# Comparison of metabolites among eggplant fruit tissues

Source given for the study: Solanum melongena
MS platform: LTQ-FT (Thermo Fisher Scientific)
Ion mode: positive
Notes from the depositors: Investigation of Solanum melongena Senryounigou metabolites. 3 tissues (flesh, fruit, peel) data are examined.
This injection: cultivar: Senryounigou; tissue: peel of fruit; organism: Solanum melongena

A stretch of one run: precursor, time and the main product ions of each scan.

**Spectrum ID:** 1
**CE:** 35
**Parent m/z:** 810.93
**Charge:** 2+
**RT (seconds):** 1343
m/z | интенсивность
665.96 | 137
666.74 | 77
680.16 | 650
681.14 | 109
722.72 | 119
727.59 | 57
736.64 | 999
737.57 | 198
788.17 | 127
793.56 | 55
994.57 | 53
1065.52 | 95
1066.59 | 62
1164.58 | 172
1165.56 | 121
1221.65 | 130
1222.68 | 51
//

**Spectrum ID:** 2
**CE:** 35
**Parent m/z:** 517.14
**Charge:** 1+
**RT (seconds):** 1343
m/z | интенсивность
499.11 | 999
//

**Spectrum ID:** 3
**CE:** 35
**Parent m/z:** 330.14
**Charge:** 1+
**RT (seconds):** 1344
m/z | интенсивность
312.19 | 999
//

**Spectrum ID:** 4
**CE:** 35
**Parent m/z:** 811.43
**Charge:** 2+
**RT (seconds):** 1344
m/z | интенсивность
666.13 | 244
680.09 | 608
681.08 | 104
722.71 | 192
723.58 | 47
728.11 | 50
736.61 | 999
737.43 | 203
738.04 | 44
788.17 | 180
788.96 | 41
793.23 | 97
794.08 | 56
1065.51 | 79
1066.73 | 40
1164.53 | 208
1165.57 | 120
1221.65 | 96
1222.67 | 77
//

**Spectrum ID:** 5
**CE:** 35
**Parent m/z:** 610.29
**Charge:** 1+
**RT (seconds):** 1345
m/z | интенсивность
195.22 | 147
236.20 | 75
365.14 | 149
366.25 | 48
368.21 | 96
397.25 | 997
398.41 | 272
436.31 | 127
448.31 | 999
449.32 | 275
450.31 | 42
577.33 | 210
578.40 | 73
//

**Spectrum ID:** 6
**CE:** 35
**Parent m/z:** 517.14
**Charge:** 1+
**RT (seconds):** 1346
m/z | интенсивность
499.08 | 999
//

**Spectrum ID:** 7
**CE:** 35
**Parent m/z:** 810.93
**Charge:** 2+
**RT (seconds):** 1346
m/z | интенсивность
666.15 | 160
679.86 | 295
680.55 | 319
681.47 | 43
722.64 | 149
723.53 | 50
728.28 | 41
736.66 | 999
737.61 | 186
788.23 | 177
794.17 | 43
1065.40 | 68
1066.62 | 43
1164.52 | 163
1165.62 | 96
1166.65 | 41
1221.63 | 78
1222.65 | 57
//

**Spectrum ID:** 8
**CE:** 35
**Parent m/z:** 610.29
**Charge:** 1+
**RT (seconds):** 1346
m/z | интенсивность
195.05 | 154
236.14 | 91
365.16 | 86
366.23 | 50
368.23 | 134
395.58 | 41
397.19 | 950
398.21 | 256
399.36 | 49
436.31 | 128
448.23 | 999
449.27 | 240
450.34 | 43
577.31 | 216
578.33 | 78
//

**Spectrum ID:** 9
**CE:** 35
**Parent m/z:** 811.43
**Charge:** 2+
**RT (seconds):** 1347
m/z | интенсивность
666.08 | 167
667.08 | 51
679.88 | 346
680.62 | 329
681.50 | 65
722.65 | 120
723.53 | 51
727.73 | 78
736.68 | 999
737.62 | 240
788.12 | 131
788.87 | 45
793.27 | 85
794.11 | 71
1065.53 | 70
1066.63 | 41
1164.59 | 212
1165.60 | 139
1166.64 | 54
1221.65 | 84
1222.64 | 68
//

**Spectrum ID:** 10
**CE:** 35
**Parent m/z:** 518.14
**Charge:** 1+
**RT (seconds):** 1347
m/z | интенсивность
499.13 | 999
500.18 | 238
//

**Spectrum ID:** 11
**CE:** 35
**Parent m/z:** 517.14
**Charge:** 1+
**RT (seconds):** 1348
m/z | интенсивность
499.10 | 999
//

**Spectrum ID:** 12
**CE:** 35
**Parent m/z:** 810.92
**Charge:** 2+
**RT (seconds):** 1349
m/z | интенсивность
666.11 | 188
679.88 | 354
680.56 | 294
722.56 | 150
728.05 | 47
736.71 | 999
737.63 | 143
788.08 | 137
788.91 | 43
793.16 | 90
794.02 | 44
1065.47 | 80
1164.55 | 153
1165.59 | 89
1221.59 | 59
1222.61 | 50
//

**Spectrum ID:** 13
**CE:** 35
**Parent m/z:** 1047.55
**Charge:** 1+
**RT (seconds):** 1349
m/z | интенсивность
397.24 | 197
413.32 | 55
415.28 | 999
416.43 | 50
577.24 | 119
723.16 | 64
739.27 | 60
884.60 | 45
885.27 | 49
//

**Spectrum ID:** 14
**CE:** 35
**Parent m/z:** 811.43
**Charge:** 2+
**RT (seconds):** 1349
m/z | интенсивность
666.11 | 195
680.06 | 501
681.03 | 124
722.72 | 156
736.66 | 999
737.58 | 174
788.14 | 111
789.27 | 45
793.33 | 62
794.20 | 50
994.54 | 58
1065.52 | 71
1066.53 | 44
1164.56 | 190
1165.64 | 103
1221.70 | 66
1222.63 | 41
//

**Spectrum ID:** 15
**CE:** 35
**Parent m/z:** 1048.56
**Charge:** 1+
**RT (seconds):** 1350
m/z | интенсивность
397.23 | 165
415.36 | 999
416.41 | 147
559.11 | 40
577.31 | 186
578.35 | 52
723.32 | 44
885.15 | 67
//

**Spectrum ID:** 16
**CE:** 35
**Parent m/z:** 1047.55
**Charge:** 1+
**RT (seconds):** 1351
m/z | интенсивность
397.35 | 153
415.34 | 999
577.29 | 205
723.30 | 67
//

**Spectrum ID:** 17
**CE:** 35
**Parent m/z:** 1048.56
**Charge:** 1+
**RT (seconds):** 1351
m/z | интенсивность
379.47 | 41
397.24 | 381
398.33 | 42
415.28 | 999
416.31 | 230
577.33 | 234
578.46 | 58
705.30 | 49
723.31 | 94
//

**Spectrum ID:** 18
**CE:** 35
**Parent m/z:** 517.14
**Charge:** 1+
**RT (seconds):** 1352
m/z | интенсивность
499.16 | 999
//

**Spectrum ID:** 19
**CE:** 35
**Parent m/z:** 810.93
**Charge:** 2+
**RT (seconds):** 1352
m/z | интенсивность
665.93 | 72
666.61 | 103
679.85 | 324
680.59 | 324
722.70 | 126
727.71 | 43
736.65 | 999
737.58 | 185
788.15 | 168
789.16 | 44
793.55 | 47
994.52 | 49
1065.61 | 82
1066.67 | 44
1164.55 | 235
1165.71 | 84
1166.74 | 43
1221.63 | 73
1222.59 | 56
//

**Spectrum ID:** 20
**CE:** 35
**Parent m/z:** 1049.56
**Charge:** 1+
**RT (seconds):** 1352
m/z | интенсивность
397.32 | 185
415.37 | 999
416.37 | 301
559.36 | 45
577.42 | 193
578.37 | 73
723.25 | 57
//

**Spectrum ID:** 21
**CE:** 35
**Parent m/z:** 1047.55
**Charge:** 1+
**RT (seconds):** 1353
m/z | интенсивность
379.58 | 96
397.33 | 257
413.15 | 78
415.32 | 999
416.31 | 82
577.36 | 212
723.00 | 51
//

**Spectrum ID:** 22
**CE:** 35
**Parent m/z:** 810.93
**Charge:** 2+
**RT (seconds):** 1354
m/z | интенсивность
665.88 | 103
666.62 | 98
680.15 | 753
681.00 | 98
722.66 | 153
723.51 | 41
728.13 | 47
736.63 | 999
737.61 | 196
788.18 | 191
792.83 | 53
793.78 | 51
1065.58 | 90
1066.49 | 41
1164.54 | 155
1165.50 | 117
1166.57 | 42
1221.62 | 101
1222.64 | 58
//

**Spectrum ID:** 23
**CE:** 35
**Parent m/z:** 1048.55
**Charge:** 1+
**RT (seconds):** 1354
m/z | интенсивность
397.38 | 240
415.27 | 999
416.39 | 142
577.49 | 182
//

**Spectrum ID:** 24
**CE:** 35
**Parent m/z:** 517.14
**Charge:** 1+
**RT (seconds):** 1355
m/z | интенсивность
499.18 | 999
//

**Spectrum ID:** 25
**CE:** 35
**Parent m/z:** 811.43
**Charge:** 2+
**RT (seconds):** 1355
m/z | интенсивность
666.14 | 140
680.12 | 544
681.15 | 99
722.77 | 205
736.64 | 999
737.62 | 182
787.85 | 80
788.68 | 84
793.55 | 79
994.51 | 53
1065.53 | 63
1066.56 | 52
1164.57 | 202
1165.53 | 99
1221.59 | 73
1222.56 | 53
//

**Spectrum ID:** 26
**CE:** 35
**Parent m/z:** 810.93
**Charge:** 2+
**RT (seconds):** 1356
m/z | интенсивность
666.12 | 253
679.80 | 375
680.55 | 366
681.54 | 65
722.72 | 152
727.55 | 56
736.70 | 999
737.66 | 243
788.13 | 185
789.03 | 52
793.10 | 56
793.94 | 40
994.52 | 71
1065.47 | 86
1164.49 | 191
1165.49 | 104
1166.58 | 58
1221.73 | 91
//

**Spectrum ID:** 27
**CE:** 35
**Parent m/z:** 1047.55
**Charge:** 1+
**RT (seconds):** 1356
m/z | интенсивность
379.35 | 50
397.48 | 143
413.32 | 58
415.44 | 999
577.35 | 95
716.66 | 63
723.34 | 42
739.17 | 51
755.22 | 48
952.50 | 51
973.97 | 52
1015.34 | 47
1027.39 | 141
1030.74 | 89
//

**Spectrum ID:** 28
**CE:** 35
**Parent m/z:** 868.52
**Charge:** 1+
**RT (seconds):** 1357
m/z | интенсивность
850.52 | 999
851.55 | 456
852.63 | 96
//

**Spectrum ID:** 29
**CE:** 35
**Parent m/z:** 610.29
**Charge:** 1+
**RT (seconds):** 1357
m/z | интенсивность
195.07 | 145
236.21 | 85
365.27 | 111
366.21 | 45
368.27 | 110
396.63 | 90
397.29 | 963
398.26 | 257
436.27 | 120
448.25 | 999
449.26 | 228
577.35 | 263
578.33 | 78
//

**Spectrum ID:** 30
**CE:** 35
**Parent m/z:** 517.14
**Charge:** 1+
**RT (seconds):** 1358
m/z | интенсивность
499.13 | 999
500.22 | 67
//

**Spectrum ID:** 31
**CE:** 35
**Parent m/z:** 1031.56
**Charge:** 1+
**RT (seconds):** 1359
m/z | интенсивность
397.37 | 95
415.29 | 536
577.32 | 121
723.33 | 98
725.40 | 61
869.30 | 999
//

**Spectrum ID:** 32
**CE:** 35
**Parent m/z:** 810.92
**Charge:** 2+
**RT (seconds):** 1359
m/z | интенсивность
665.86 | 97
666.66 | 85
680.12 | 566
680.95 | 128
722.41 | 121
723.26 | 120
727.76 | 59
736.63 | 999
737.63 | 213
787.87 | 69
788.67 | 99
793.16 | 85
1065.54 | 128
1066.52 | 58
1164.59 | 216
1165.58 | 100
1166.70 | 43
1221.62 | 89
1222.53 | 63
//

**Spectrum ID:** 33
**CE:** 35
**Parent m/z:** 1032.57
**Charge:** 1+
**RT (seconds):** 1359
m/z | интенсивность
397.38 | 82
415.35 | 480
416.32 | 100
577.27 | 136
578.32 | 45
687.24 | 48
723.26 | 110
725.35 | 49
869.35 | 999
870.37 | 342
//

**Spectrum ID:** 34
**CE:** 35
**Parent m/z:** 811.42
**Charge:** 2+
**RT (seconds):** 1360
m/z | интенсивность
308.36 | 56
666.15 | 266
667.21 | 65
679.89 | 503
680.59 | 474
681.47 | 55
722.73 | 260
728.13 | 76
736.43 | 999
737.16 | 767
738.12 | 62
788.13 | 260
793.06 | 86
793.74 | 64
994.58 | 57
1065.53 | 123
1066.51 | 58
1164.54 | 308
1165.59 | 185
1166.64 | 57
1221.65 | 153
1222.69 | 79
//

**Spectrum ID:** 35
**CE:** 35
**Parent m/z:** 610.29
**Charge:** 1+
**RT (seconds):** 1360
m/z | интенсивность
195.15 | 159
236.19 | 75
365.27 | 145
368.32 | 112
397.24 | 983
398.36 | 243
436.19 | 127
448.30 | 999
449.30 | 246
450.39 | 43
577.32 | 216
578.37 | 82
592.37 | 46
593.35 | 43
//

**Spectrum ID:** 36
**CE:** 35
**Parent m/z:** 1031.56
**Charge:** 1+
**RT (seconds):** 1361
m/z | интенсивность
397.28 | 96
415.34 | 507
577.22 | 169
723.35 | 141
724.87 | 57
869.30 | 999
870.48 | 67
//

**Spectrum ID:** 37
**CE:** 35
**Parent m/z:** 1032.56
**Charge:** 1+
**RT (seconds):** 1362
m/z | интенсивность
397.32 | 116
415.26 | 444
416.35 | 117
577.30 | 172
723.19 | 91
724.40 | 49
725.27 | 73
868.81 | 112
869.41 | 999
870.49 | 387
//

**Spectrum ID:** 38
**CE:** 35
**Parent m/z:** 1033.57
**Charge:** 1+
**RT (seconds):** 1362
m/z | интенсивность
293.07 | 47
397.39 | 183
415.32 | 741
416.42 | 212
543.24 | 41
577.27 | 231
578.66 | 95
723.29 | 227
724.34 | 86
725.31 | 65
726.23 | 41
868.75 | 103
869.38 | 999
870.36 | 583
871.44 | 161
//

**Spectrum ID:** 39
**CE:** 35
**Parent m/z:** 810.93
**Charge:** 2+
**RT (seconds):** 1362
m/z | интенсивность
666.13 | 236
680.09 | 587
681.20 | 119
722.70 | 225
727.80 | 44
728.59 | 58
736.58 | 999
737.39 | 171
738.01 | 62
788.04 | 176
788.88 | 43
793.37 | 112
994.51 | 53
995.32 | 55
1065.45 | 93
1066.54 | 41
1164.62 | 222
1165.57 | 126
1221.61 | 120
1222.66 | 55
//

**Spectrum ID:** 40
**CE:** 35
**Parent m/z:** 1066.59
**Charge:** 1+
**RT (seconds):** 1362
m/z | интенсивность
415.16 | 47
722.56 | 48
862.69 | 57
863.62 | 79
948.58 | 80
992.59 | 78
994.64 | 115
1031.42 | 999
1037.61 | 157
//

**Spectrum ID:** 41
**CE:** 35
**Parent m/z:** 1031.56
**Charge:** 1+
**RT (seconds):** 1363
m/z | интенсивность
397.43 | 85
415.40 | 438
577.42 | 133
723.33 | 124
725.37 | 70
869.32 | 999
//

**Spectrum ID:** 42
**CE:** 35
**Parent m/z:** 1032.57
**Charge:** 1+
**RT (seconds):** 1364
m/z | интенсивность
397.39 | 83
415.34 | 509
416.42 | 121
577.38 | 202
578.43 | 65
579.27 | 41
723.25 | 90
724.43 | 73
725.29 | 57
869.32 | 999
870.40 | 358
//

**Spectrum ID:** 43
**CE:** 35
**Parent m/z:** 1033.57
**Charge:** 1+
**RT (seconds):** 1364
m/z | интенсивность
397.34 | 120
398.50 | 51
415.30 | 599
416.43 | 173
577.38 | 220
578.23 | 97
723.30 | 165
724.42 | 53
725.34 | 57
869.36 | 999
870.35 | 581
871.43 | 123
//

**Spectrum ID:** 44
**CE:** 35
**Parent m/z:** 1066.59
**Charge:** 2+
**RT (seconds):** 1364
m/z | интенсивность
392.45 | 41
415.68 | 40
609.37 | 70
742.48 | 48
865.31 | 42
948.69 | 126
951.98 | 80
967.24 | 49
1023.58 | 43
1030.85 | 319
1031.54 | 999
1034.11 | 42
1049.92 | 40
1250.98 | 46
//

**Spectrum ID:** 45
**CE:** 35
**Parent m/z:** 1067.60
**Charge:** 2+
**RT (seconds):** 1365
m/z | интенсивность
777.25 | 40
1031.36 | 999
1032.47 | 182
//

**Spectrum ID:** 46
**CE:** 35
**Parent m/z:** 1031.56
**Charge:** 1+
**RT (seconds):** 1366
m/z | интенсивность
397.32 | 100
415.31 | 456
577.32 | 189
723.30 | 133
725.20 | 94
869.35 | 999
//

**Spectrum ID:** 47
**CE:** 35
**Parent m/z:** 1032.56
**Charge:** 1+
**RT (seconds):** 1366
m/z | интенсивность
397.31 | 92
415.29 | 552
416.40 | 108
577.28 | 178
578.41 | 47
723.28 | 120
724.25 | 43
725.28 | 65
869.37 | 999
870.44 | 379
//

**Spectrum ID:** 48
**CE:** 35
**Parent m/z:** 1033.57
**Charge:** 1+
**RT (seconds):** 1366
m/z | интенсивность
397.31 | 164
398.28 | 56
415.35 | 684
416.47 | 174
577.33 | 209
578.37 | 82
723.32 | 136
724.41 | 96
725.12 | 92
869.35 | 999
870.40 | 498
871.46 | 165
//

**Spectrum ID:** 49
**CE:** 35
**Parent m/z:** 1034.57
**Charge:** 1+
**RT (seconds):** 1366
m/z | интенсивность
397.26 | 46
398.38 | 68
415.38 | 324
416.44 | 340
417.46 | 73
577.23 | 111
578.38 | 146
579.51 | 51
723.45 | 45
724.31 | 122
725.37 | 54
869.25 | 157
870.35 | 999
871.35 | 351
872.35 | 59
996.44 | 46
//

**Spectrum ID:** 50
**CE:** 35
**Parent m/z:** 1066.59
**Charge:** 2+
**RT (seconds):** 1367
m/z | интенсивность
609.85 | 169
723.49 | 51
869.17 | 58
951.97 | 42
990.73 | 41
1000.53 | 67
1031.44 | 999
1040.29 | 103
1047.11 | 83
1307.11 | 55
//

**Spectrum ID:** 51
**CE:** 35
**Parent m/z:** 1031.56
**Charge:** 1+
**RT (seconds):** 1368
m/z | интенсивность
397.33 | 65
415.38 | 373
577.42 | 196
723.38 | 83
725.39 | 41
869.34 | 999
//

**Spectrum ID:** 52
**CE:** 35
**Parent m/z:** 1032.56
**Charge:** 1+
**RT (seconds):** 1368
m/z | интенсивность
397.40 | 94
415.35 | 545
416.47 | 95
559.38 | 40
577.30 | 160
578.34 | 51
723.28 | 147
725.27 | 91
869.34 | 999
870.45 | 327
//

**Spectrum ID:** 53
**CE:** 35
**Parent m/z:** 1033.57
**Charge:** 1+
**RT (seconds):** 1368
m/z | интенсивность
397.32 | 107
415.34 | 665
416.37 | 167
577.31 | 232
578.37 | 92
723.31 | 149
724.29 | 54
725.26 | 58
726.29 | 40
850.99 | 44
868.77 | 81
869.40 | 999
870.42 | 556
871.51 | 139
995.37 | 47
//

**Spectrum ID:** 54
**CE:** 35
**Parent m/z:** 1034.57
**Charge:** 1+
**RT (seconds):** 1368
m/z | интенсивность
397.22 | 65
398.29 | 56
415.25 | 323
416.31 | 371
417.39 | 95
577.28 | 112
578.36 | 192
579.40 | 75
723.18 | 80
724.31 | 141
725.37 | 61
726.31 | 65
868.81 | 61
869.61 | 261
870.43 | 999
871.40 | 301
872.38 | 58
996.31 | 50
//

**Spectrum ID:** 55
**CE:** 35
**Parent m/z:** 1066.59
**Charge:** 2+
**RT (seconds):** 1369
m/z | интенсивность
415.00 | 64
609.02 | 119
847.69 | 42
869.57 | 46
948.46 | 89
984.70 | 55
994.73 | 64
1031.36 | 999
1032.43 | 75
1048.73 | 46
1384.07 | 50
//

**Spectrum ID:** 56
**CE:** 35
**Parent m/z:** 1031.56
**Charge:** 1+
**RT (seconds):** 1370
m/z | интенсивность
397.36 | 102
415.45 | 388
577.24 | 132
723.33 | 85
725.44 | 63
869.31 | 999
//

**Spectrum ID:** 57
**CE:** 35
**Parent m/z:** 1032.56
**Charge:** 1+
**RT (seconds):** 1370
m/z | интенсивность
397.40 | 94
415.29 | 471
416.32 | 108
577.29 | 137
578.11 | 52
723.45 | 96
725.20 | 51
869.34 | 999
870.36 | 298
//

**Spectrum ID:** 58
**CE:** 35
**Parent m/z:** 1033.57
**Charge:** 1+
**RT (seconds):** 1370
m/z | интенсивность
397.25 | 90
415.28 | 579
416.28 | 138
577.33 | 209
578.48 | 66
723.38 | 106
724.39 | 60
725.46 | 62
869.33 | 999
870.39 | 530
871.35 | 135
//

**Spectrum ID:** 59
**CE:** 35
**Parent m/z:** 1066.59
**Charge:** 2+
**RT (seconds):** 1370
m/z | интенсивность
863.68 | 112
924.48 | 42
948.70 | 123
981.18 | 44
994.67 | 218
995.47 | 54
1031.29 | 999
1037.78 | 143
1293.23 | 60
//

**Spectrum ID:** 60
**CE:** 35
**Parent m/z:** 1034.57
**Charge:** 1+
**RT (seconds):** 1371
m/z | интенсивность
397.31 | 54
398.21 | 57
415.30 | 376
416.32 | 317
417.46 | 42
577.30 | 107
578.36 | 153
579.32 | 55
723.38 | 51
724.42 | 129
725.40 | 66
726.28 | 69
869.45 | 246
870.41 | 999
871.42 | 312
996.50 | 58
//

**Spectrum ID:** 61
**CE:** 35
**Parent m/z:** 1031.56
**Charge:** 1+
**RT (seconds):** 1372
m/z | интенсивность
379.52 | 40
397.47 | 91
415.42 | 405
543.27 | 47
577.30 | 181
723.34 | 126
725.26 | 62
869.32 | 999
//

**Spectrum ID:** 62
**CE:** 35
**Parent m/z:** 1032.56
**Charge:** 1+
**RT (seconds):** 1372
m/z | интенсивность
397.21 | 100
415.28 | 572
416.37 | 111
577.40 | 205
578.37 | 54
723.28 | 140
725.26 | 40
869.29 | 999
870.46 | 372
//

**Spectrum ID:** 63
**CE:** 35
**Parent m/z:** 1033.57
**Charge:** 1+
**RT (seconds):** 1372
m/z | интенсивность
397.38 | 88
415.32 | 544
416.30 | 167
577.32 | 186
578.33 | 61
723.38 | 157
724.45 | 50
725.38 | 44
869.33 | 999
870.34 | 455
871.32 | 96
995.37 | 46
//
